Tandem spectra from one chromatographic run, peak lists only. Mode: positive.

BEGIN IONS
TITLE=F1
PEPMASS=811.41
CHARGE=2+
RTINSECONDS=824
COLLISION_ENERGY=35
665.77 5
666.42 8
680.09 52
680.94 9
722.42 7
723.05 7
736.61 100
737.42 22
788.15 19
793.17 8
794.16 5
994.40 5
1065.49 9
1164.48 16
1165.56 13
1166.54 5
1221.57 7
1222.55 6
END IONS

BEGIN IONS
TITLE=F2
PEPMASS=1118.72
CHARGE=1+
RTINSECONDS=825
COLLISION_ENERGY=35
1041.79 29
1090.10 100
END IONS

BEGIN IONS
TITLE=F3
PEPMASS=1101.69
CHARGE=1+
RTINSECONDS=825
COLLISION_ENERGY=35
339.16 5
485.29 17
486.37 8
504.26 4
514.35 5
607.29 10
646.80 6
647.46 27
664.74 7
665.37 100
891.36 9
892.49 6
970.60 6
988.48 4
1042.89 4
1043.57 18
1073.65 3
1083.71 28
END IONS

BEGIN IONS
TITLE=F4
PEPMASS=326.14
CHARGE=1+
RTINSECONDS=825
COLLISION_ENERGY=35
146.18 88
147.18 73
229.14 3
251.37 4
265.07 4
269.07 85
270.14 58
280.24 3
282.13 66
283.20 3
284.19 4
285.05 9
293.38 3
296.17 3
307.79 27
308.46 54
309.08 100
317.04 3
END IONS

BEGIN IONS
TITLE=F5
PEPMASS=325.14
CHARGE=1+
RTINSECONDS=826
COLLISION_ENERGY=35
146.10 100
268.19 13
269.23 5
307.16 24
307.90 73
END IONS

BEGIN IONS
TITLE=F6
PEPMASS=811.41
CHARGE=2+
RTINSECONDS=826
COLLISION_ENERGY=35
666.24 12
680.09 49
680.95 10
722.64 12
727.74 4
736.60 100
737.43 28
788.14 18
788.99 8
793.60 7
801.72 5
1065.49 7
1066.46 5
1164.50 16
1165.56 12
1166.47 3
1221.58 4
1222.50 7
END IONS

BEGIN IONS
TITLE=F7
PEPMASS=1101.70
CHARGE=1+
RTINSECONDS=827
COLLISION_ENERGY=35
339.12 6
372.16 3
391.29 3
485.29 12
486.32 6
504.21 3
514.18 3
598.50 3
607.41 10
632.24 3
647.33 27
665.25 100
891.41 6
892.28 7
970.49 5
988.51 5
1043.39 17
1083.50 26
END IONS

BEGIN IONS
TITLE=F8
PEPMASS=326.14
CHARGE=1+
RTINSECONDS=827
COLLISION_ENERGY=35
146.12 79
147.09 84
182.08 3
212.01 2
242.20 2
268.10 13
269.25 75
270.20 19
279.92 3
281.97 46
282.94 3
284.95 8
306.79 4
308.26 45
308.98 100
316.66 2
END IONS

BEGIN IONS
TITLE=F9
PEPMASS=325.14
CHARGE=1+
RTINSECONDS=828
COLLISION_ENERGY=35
146.08 100
212.13 3
268.19 73
269.27 27
306.71 8
307.81 90
END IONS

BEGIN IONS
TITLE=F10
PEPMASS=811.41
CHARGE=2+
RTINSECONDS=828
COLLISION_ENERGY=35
666.11 13
680.12 53
680.88 10
722.78 15
736.62 100
737.45 23
788.15 17
788.97 7
793.25 8
793.99 6
801.71 5
1065.48 6
1066.46 4
1164.55 14
1165.56 11
1166.62 5
1221.56 6
1222.60 6
END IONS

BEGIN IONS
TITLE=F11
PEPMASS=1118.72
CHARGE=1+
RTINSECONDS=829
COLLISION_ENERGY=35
757.34 49
907.20 99
956.66 100
END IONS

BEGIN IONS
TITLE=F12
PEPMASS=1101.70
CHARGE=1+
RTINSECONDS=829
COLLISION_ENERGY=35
339.16 7
357.17 3
391.31 3
485.26 17
486.26 8
504.22 5
607.29 10
632.33 4
647.26 33
665.24 100
834.35 3
891.33 8
892.28 7
970.48 6
988.42 3
1043.43 22
1073.52 4
1083.56 30
END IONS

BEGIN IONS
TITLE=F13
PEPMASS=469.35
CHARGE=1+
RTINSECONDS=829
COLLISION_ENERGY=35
215.42 27
224.24 47
296.04 47
306.65 51
307.38 57
337.16 52
352.32 37
354.98 26
370.93 42
378.22 53
382.97 15
413.19 32
424.25 81
425.25 68
427.13 29
427.93 26
443.66 55
451.55 100
END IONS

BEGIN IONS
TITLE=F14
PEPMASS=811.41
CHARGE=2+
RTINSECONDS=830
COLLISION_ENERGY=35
666.13 17
667.10 3
680.31 67
681.39 5
723.01 14
736.69 100
737.43 24
788.20 16
788.95 6
793.71 11
802.06 5
1065.57 6
1066.53 5
1164.50 12
1165.50 18
1166.61 4
1221.58 4
1222.60 9
END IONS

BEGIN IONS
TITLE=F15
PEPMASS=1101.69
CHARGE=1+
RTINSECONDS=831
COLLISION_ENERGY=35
339.20 5
391.28 4
485.33 15
486.32 6
504.35 3
598.31 3
607.34 10
632.40 3
646.76 3
647.43 27
665.30 100
834.46 2
891.54 3
892.54 5
970.54 5
988.42 4
1043.44 18
1083.64 31
END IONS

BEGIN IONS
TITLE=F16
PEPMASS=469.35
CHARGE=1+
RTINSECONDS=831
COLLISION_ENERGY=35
203.06 19
221.12 19
228.47 19
275.40 43
290.10 44
306.01 16
307.33 60
337.42 17
339.15 13
340.13 24
357.05 36
358.90 16
368.62 10
393.80 16
422.85 45
425.15 13
428.12 21
450.86 100
END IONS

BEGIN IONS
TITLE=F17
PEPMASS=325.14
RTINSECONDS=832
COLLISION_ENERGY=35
146.11 28
211.98 5
213.10 3
268.14 81
269.22 100
279.09 3
282.20 4
307.22 17
308.09 20
END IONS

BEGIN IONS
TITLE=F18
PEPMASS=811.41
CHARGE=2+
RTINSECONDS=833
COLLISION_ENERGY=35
666.20 16
680.18 56
680.99 12
722.75 11
723.57 6
736.70 100
737.49 25
788.24 18
788.92 7
793.65 9
801.95 7
1065.41 7
1066.49 8
1164.56 12
1165.51 17
1166.50 5
1221.57 5
1222.52 7
END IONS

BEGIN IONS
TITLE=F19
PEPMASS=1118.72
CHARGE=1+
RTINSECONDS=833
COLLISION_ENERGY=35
1035.52 46
1088.51 73
1104.38 100
END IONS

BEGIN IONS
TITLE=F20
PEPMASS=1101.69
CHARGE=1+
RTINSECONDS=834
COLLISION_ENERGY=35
339.30 7
391.11 2
485.26 17
486.20 9
504.35 2
536.16 2
607.32 9
647.26 25
665.26 100
745.46 4
833.58 4
891.32 6
892.39 4
970.41 5
988.59 4
1043.46 21
1073.68 2
1083.51 30
END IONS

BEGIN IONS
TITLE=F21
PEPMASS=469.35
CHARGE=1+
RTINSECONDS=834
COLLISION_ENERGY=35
172.46 43
263.90 28
272.02 27
307.32 100
321.28 16
334.98 12
340.02 39
347.09 19
362.44 20
379.15 20
409.42 23
415.54 19
423.21 61
427.82 51
432.86 53
451.48 63
452.36 35
453.27 83
END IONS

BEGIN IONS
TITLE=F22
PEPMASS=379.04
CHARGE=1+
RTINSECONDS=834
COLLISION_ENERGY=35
309.97 30
310.96 100
END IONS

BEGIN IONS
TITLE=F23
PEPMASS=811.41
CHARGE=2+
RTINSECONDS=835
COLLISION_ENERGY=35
666.12 14
679.86 20
680.55 39
722.69 12
727.69 5
736.64 100
737.47 23
787.80 7
788.55 13
793.11 5
793.95 6
994.40 5
1065.49 7
1066.62 6
1164.49 13
1165.55 11
1221.55 6
1222.57 6
END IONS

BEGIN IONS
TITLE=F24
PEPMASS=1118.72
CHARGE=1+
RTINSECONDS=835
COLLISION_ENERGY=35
625.45 45
667.19 100
1058.19 42
END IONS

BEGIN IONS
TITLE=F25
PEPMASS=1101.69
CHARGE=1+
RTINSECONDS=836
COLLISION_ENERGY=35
339.13 5
485.25 17
486.18 9
504.40 4
514.17 4
607.30 10
632.41 4
647.36 30
665.20 100
712.41 4
745.33 5
859.17 3
891.28 8
892.31 8
970.40 5
988.50 5
1043.38 19
1083.58 31
END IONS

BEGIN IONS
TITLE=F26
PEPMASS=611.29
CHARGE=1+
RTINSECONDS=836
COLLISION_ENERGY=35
195.12 14
196.17 7
236.17 5
365.23 8
366.21 11
368.21 5
369.19 11
397.27 43
398.26 95
399.30 13
436.16 7
437.11 14
448.21 41
449.21 100
450.18 19
578.31 31
579.28 9
593.24 4
END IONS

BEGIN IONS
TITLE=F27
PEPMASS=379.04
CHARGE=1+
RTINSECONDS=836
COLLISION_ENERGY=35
310.01 31
310.97 100
END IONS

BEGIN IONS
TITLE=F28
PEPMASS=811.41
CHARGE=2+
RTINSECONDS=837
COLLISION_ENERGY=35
666.49 13
680.21 39
681.10 10
722.76 12
728.12 5
736.73 100
737.44 15
788.33 14
789.15 6
793.32 6
794.13 8
801.95 5
1065.49 5
1066.51 6
1164.50 10
1165.54 17
1166.48 4
1222.57 6
END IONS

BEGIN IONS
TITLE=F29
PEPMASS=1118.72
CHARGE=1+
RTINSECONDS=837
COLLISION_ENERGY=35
362.47 100
908.49 76
END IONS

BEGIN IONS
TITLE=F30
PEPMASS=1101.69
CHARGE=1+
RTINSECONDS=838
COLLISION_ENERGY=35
339.26 5
391.15 4
485.23 20
486.33 6
504.26 5
514.25 4
598.19 3
607.24 9
632.35 3
647.27 28
665.24 100
745.38 3
834.29 3
891.42 8
892.30 6
988.42 5
1043.43 19
1083.53 29
END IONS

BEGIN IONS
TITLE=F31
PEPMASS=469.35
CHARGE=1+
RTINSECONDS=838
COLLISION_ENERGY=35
136.15 10
267.19 10
269.46 24
274.94 8
278.92 12
304.96 36
337.31 11
348.01 11
389.22 34
419.40 38
423.03 16
425.13 10
427.90 37
432.99 15
434.09 21
437.23 16
450.88 100
451.68 50
END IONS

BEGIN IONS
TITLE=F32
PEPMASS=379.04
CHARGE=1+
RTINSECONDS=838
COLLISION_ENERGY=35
310.02 32
311.05 100
END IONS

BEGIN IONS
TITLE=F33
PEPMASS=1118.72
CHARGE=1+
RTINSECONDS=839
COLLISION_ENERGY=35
354.30 33
861.79 17
924.39 100
968.32 26
986.55 27
1082.83 95
END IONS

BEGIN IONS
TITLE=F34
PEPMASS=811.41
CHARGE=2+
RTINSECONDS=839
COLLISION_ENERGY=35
665.83 10
666.53 16
680.05 69
681.01 16
722.69 16
727.96 7
736.35 73
736.96 100
787.86 16
788.66 16
794.01 10
801.92 9
994.34 8
1065.50 10
1164.51 23
1165.54 17
1221.65 10
1222.64 8
END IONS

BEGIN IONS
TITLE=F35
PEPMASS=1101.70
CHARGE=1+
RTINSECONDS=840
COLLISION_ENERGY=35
339.09 4
391.28 3
485.24 19
486.19 6
504.34 5
514.17 4
607.29 10
637.40 3
647.33 29
665.23 100
745.21 3
833.66 3
891.30 7
892.45 7
970.43 5
988.41 5
1043.47 22
1083.65 26
END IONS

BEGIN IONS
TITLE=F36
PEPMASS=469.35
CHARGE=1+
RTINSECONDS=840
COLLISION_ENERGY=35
211.21 16
253.31 9
297.44 15
339.93 10
346.08 9
353.49 25
379.41 37
386.38 10
423.03 33
424.94 100
428.07 42
433.76 44
436.82 10
441.05 43
444.26 14
451.05 69
452.65 50
459.79 45
END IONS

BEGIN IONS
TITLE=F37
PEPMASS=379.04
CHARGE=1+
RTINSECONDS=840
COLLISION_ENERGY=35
310.04 41
310.97 100
END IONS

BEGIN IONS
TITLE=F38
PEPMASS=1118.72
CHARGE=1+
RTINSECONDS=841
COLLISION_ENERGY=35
476.51 100
607.30 84
908.46 53
1005.51 86
1045.45 51
1100.31 38
END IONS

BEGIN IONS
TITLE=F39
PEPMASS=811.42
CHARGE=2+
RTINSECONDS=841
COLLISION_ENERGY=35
666.47 11
680.15 53
681.02 11
722.82 11
728.21 7
736.72 100
737.57 23
787.81 5
788.58 21
793.28 5
794.08 6
1065.60 7
1066.47 6
1164.53 13
1165.53 14
1166.65 5
1221.47 5
1222.54 7
END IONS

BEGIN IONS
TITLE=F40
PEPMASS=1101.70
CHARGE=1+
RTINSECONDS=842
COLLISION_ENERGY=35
339.12 5
357.14 2
485.26 20
486.29 8
504.25 4
514.30 4
598.30 2
607.35 7
647.31 29
665.25 100
730.21 3
745.32 3
891.31 5
892.22 6
970.47 5
988.44 4
1043.50 18
1083.51 30
END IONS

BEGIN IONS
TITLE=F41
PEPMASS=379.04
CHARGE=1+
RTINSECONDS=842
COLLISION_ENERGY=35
310.00 31
310.99 100
END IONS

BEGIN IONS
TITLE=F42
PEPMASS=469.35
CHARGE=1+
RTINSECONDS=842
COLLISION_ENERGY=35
148.15 43
292.34 32
302.35 26
307.29 34
334.87 65
338.57 41
339.36 45
340.11 26
350.31 26
370.70 35
418.89 43
424.03 49
425.19 84
428.04 31
450.62 100
451.33 96
452.29 24
460.15 79
END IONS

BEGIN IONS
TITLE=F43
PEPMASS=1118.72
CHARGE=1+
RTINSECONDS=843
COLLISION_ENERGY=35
392.50 48
476.42 61
648.13 54
757.30 100
986.65 35
1081.91 85
END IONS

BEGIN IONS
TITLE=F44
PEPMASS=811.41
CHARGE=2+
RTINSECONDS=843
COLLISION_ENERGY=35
666.15 9
680.21 42
680.98 12
722.81 14
723.64 3
736.69 100
737.47 27
788.32 18
788.99 5
793.11 5
793.86 5
1065.51 4
1066.54 6
1164.48 8
1165.54 16
1166.55 5
1221.58 4
1222.62 5
END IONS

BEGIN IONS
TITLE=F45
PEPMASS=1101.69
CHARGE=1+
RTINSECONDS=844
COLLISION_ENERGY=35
339.18 6
391.24 2
485.27 15
486.31 6
504.16 5
514.21 3
607.31 8
632.18 3
647.30 24
665.26 100
745.29 3
873.45 3
891.51 5
892.49 4
970.48 5
988.54 4
1043.36 19
1083.73 27
END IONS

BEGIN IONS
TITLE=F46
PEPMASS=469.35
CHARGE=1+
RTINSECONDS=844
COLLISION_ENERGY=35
150.24 25
180.39 33
225.33 14
298.48 17
310.14 15
341.13 13
369.19 14
387.53 28
395.09 47
404.91 18
411.27 15
422.98 50
425.13 14
427.10 25
427.97 35
450.63 87
451.25 100
452.10 43
END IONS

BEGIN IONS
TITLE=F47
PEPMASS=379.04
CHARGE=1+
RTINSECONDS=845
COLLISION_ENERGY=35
310.00 31
310.95 100
END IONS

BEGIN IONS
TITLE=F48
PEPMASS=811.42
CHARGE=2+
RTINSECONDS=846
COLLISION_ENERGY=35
665.81 4
666.52 11
680.15 46
681.02 13
722.79 14
736.66 100
737.51 27
788.32 17
789.03 6
793.07 7
794.03 9
801.87 5
1065.52 6
1066.48 5
1164.54 11
1165.59 16
1221.42 5
1222.47 7
END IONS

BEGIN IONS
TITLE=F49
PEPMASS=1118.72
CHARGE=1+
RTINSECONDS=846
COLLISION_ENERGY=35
344.10 16
581.44 5
599.59 12
640.44 21
674.52 7
728.26 11
904.01 17
961.00 22
968.62 27
986.48 100
END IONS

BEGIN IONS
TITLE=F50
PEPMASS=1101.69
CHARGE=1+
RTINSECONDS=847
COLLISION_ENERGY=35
339.31 5
372.24 3
485.27 21
486.27 9
504.28 3
514.25 4
607.23 12
632.37 3
647.34 31
665.21 100
745.38 3
891.34 5
892.40 6
970.49 8
988.61 5
1043.44 19
1073.71 3
1083.55 40
END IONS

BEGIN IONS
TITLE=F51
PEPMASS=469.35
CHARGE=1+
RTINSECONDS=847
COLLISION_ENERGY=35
159.98 19
204.06 16
283.33 13
291.13 22
306.14 51
307.02 12
355.27 25
371.17 36
378.38 12
382.03 27
387.06 23
414.16 26
426.72 17
428.25 13
433.27 13
451.19 100
455.76 28
457.98 14
END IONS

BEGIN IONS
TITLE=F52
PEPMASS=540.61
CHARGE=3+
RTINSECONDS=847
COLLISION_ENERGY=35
156.29 19
185.06 23
195.04 21
230.46 13
379.22 100
418.70 16
445.31 15
491.35 67
522.31 77
523.13 43
531.80 18
665.99 22
679.73 52
736.40 76
738.45 24
746.18 27
815.78 80
1164.57 25
END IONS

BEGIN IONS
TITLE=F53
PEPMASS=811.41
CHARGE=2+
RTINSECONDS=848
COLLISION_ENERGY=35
666.55 10
680.15 47
681.09 12
722.34 6
723.20 8
736.71 100
737.51 18
788.15 15
788.93 7
793.19 6
793.94 5
802.14 5
1065.54 5
1066.56 7
1164.64 13
1165.57 15
1166.59 5
1222.55 6
END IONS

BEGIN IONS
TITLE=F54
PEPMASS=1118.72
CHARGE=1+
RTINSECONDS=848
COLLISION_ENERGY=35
344.45 19
476.23 14
558.65 24
606.77 21
625.44 14
649.39 84
986.58 39
1020.99 10
1090.68 15
1100.62 100
1111.22 31
END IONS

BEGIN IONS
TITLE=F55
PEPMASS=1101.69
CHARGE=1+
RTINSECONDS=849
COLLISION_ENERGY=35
339.20 5
391.30 3
485.29 18
486.21 7
504.16 3
607.21 10
647.37 26
665.27 100
745.27 4
834.30 3
873.43 2
891.47 4
892.42 4
970.39 4
988.28 4
1043.44 19
1073.52 4
1083.56 25
END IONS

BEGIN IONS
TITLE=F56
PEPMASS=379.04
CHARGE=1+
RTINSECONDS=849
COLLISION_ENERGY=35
309.91 32
310.93 100
END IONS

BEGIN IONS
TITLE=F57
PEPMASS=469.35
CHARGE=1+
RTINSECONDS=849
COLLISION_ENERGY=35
195.02 17
245.41 10
251.30 13
290.35 40
297.15 14
307.18 11
354.62 11
370.94 34
380.14 16
393.75 35
394.88 11
409.79 12
422.99 22
425.68 12
428.46 20
447.33 12
450.91 100
451.85 9
END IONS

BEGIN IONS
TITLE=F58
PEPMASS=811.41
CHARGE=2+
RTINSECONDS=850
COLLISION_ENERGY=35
666.00 12
679.78 27
680.52 36
722.60 13
736.61 100
737.44 18
788.14 24
793.24 8
794.05 5
801.98 5
994.55 5
1065.49 7
1066.44 5
1164.56 16
1165.55 12
1166.51 5
1221.55 7
1222.55 6
END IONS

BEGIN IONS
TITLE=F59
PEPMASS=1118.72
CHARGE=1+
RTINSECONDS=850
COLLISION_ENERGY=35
643.31 9
738.49 23
772.32 18
986.41 100
1100.85 7
END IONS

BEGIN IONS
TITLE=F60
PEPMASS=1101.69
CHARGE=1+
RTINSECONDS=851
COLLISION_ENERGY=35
339.31 4
485.28 18
486.20 9
504.26 4
536.04 3
598.22 3
607.22 11
632.30 4
647.23 31
665.33 100
834.33 3
891.42 8
892.41 7
970.60 6
988.42 4
1043.38 19
1073.43 4
1083.55 34
END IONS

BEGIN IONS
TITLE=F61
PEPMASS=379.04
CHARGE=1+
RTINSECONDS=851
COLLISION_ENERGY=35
309.98 31
310.97 100
END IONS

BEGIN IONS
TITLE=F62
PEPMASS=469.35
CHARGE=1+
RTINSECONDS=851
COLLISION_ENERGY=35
238.78 57
288.22 66
306.65 62
321.48 45
325.18 47
331.05 59
343.71 91
353.97 27
360.43 31
371.35 33
380.98 50
396.21 35
422.59 51
440.44 46
441.07 36
451.06 100
452.14 41
460.71 55
END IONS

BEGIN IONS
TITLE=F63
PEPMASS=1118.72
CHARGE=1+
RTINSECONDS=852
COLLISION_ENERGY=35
429.30 17
476.07 4
523.94 10
643.64 9
886.33 59
904.73 25
986.50 100
1017.20 8
1064.34 24
1100.43 48
END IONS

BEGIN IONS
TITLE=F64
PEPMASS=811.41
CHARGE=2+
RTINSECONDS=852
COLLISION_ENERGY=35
666.13 15
680.14 58
680.98 14
722.72 14
723.49 5
727.77 6
736.34 44
737.02 100
787.90 9
788.56 21
793.63 8
801.86 4
1065.47 7
1066.43 6
1164.51 14
1165.54 19
1221.68 7
1222.66 7
END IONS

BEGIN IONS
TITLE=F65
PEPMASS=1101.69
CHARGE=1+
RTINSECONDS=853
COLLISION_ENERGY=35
339.19 5
485.28 17
486.24 10
504.40 4
514.10 4
535.91 4
607.25 9
647.34 26
665.30 100
745.26 3
859.36 3
873.52 3
891.49 7
892.43 10
970.54 3
988.36 4
1043.39 20
1083.61 26
END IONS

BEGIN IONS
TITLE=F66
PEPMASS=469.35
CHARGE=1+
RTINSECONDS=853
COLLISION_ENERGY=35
159.19 58
195.15 25
215.03 43
231.01 30
265.31 34
287.77 29
307.30 49
312.71 43
315.05 41
349.53 36
405.30 47
412.06 42
428.26 35
441.96 63
447.50 100
451.00 61
453.00 35
461.30 44
END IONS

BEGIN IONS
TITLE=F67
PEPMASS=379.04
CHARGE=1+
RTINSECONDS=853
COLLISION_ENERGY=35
309.98 33
310.95 100
END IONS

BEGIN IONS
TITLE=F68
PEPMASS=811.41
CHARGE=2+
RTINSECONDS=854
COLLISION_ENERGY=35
665.78 8
666.52 13
680.14 63
681.00 15
722.43 12
723.06 12
727.97 7
736.36 69
737.14 100
787.78 10
788.52 18
793.23 10
801.74 6
1065.46 7
1066.52 6
1164.53 19
1165.58 18
1221.59 8
END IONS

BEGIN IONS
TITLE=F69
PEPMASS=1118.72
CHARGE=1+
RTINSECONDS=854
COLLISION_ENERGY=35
344.12 92
374.44 78
514.36 92
524.26 69
690.10 100
878.30 97
887.41 68
986.22 58
1042.09 14
END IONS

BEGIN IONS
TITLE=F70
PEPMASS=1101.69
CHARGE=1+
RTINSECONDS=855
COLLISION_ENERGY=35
339.31 5
391.14 2
485.28 18
486.28 5
504.22 3
514.37 2
607.25 11
632.24 3
647.38 28
665.22 100
834.18 2
891.44 7
892.40 6
970.26 3
988.28 3
1043.31 18
1073.62 2
1083.50 25
END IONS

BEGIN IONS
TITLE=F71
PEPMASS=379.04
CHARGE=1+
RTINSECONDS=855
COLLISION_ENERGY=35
309.98 32
311.02 100
END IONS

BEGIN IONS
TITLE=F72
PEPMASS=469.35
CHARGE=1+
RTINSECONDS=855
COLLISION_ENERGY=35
188.88 39
210.80 18
235.23 15
239.26 13
323.05 23
329.25 16
334.36 17
345.13 24
345.97 27
353.18 17
361.63 16
401.27 56
412.59 38
425.39 22
426.01 27
427.93 13
439.28 16
451.09 100
END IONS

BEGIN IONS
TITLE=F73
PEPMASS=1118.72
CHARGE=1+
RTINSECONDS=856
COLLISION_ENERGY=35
607.05 48
625.17 12
648.36 29
775.48 75
986.39 100
1100.51 27
END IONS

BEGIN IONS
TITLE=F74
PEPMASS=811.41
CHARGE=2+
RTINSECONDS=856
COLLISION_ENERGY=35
666.09 12
680.07 53
681.01 10
722.69 16
727.69 4
736.63 100
737.43 21
787.77 7
788.47 14
793.64 8
801.70 5
1065.40 6
1066.53 4
1164.52 13
1165.57 13
1166.54 6
1221.58 5
1222.54 5
END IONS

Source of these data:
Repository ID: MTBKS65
